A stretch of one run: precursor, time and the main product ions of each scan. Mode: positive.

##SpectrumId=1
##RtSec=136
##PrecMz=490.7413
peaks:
110.030 ... 15
116.030 ... 36
129.065 ... 11
289.142 ... 16
303.141 ... 7
360.677 ... 100
361.178 ... 41
361.679 ... 11
450.228 ... 7
468.240 ... 9

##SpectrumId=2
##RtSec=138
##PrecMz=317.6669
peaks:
70.014 ... 34
84.033 ... 31
129.065 ... 76
136.039 ... 74
147.078 ... 27
227.092 ... 53
244.108 ... 37
244.144 ... 73
255.092 ... 36
300.155 ... 100

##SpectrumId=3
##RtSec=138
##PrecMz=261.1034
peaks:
70.014 ... 8
98.016 ... 4
103.011 ... 13
107.007 ... 23
116.030 ... 27
120.041 ... 100
121.044 ... 6
136.039 ... 19
154.041 ... 12
155.048 ... 7

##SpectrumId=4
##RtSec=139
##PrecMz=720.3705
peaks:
110.030 ... 12
235.097 ... 13
253.109 ... 25
450.228 ... 13
468.240 ... 12
577.308 ... 31
605.304 ... 51
606.306 ... 18
623.315 ... 13
720.371 ... 100

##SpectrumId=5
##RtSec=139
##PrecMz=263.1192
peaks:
70.014 ... 6
103.011 ... 12
116.030 ... 23
120.041 ... 100
121.045 ... 8

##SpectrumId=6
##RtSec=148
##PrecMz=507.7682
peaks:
70.014 ... 14
217.094 ... 82
266.106 ... 26
314.156 ... 100
315.159 ... 17
363.167 ... 27
473.220 ... 14
474.205 ... 34
476.257 ... 15
491.231 ... 19

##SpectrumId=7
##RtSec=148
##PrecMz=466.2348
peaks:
70.014 ... 24
129.065 ... 38
147.042 ... 40
147.079 ... 27
183.120 ... 55
211.119 ... 56
217.094 ... 50
244.108 ... 31
244.144 ... 100
357.202 ... 57

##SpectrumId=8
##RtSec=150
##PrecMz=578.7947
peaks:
120.041 ... 37
217.104 ... 93
218.111 ... 39
245.107 ... 59
314.156 ... 43
331.147 ... 64
332.150 ... 42
428.206 ... 100
429.209 ... 97
576.284 ... 84

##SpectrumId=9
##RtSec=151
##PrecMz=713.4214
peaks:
129.064 ... 7
198.097 ... 11
226.095 ... 68
227.098 ... 8
339.189 ... 27
389.193 ... 6
469.225 ... 9
486.251 ... 100
487.254 ... 25
713.422 ... 81

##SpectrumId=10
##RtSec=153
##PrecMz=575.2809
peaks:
70.014 ... 15
120.041 ... 32
217.109 ... 63
226.096 ... 25
245.107 ... 40
331.148 ... 59
428.207 ... 100
429.210 ... 23
573.313 ... 12
575.281 ... 26

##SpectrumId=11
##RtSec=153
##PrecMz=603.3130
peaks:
136.039 ... 13
147.042 ... 14
169.103 ... 17
197.102 ... 29
233.106 ... 11
244.108 ... 100
245.094 ... 29
360.180 ... 21
407.184 ... 9
603.314 ... 19

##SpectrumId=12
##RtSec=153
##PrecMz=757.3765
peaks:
157.064 ... 61
185.063 ... 53
227.079 ... 21
411.179 ... 54
524.268 ... 44
525.271 ... 15
573.287 ... 23
638.316 ... 15
670.341 ... 32
757.377 ... 100

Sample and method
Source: Pseudomonas fluorescens
MS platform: impact HD
Study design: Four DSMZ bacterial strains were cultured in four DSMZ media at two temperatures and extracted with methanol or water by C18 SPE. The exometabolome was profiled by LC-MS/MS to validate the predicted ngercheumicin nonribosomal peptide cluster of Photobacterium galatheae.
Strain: DSM 106121
Extract: methanol
Setting: growth temperature 30 C
Medium: DSMZ medium 535
Study: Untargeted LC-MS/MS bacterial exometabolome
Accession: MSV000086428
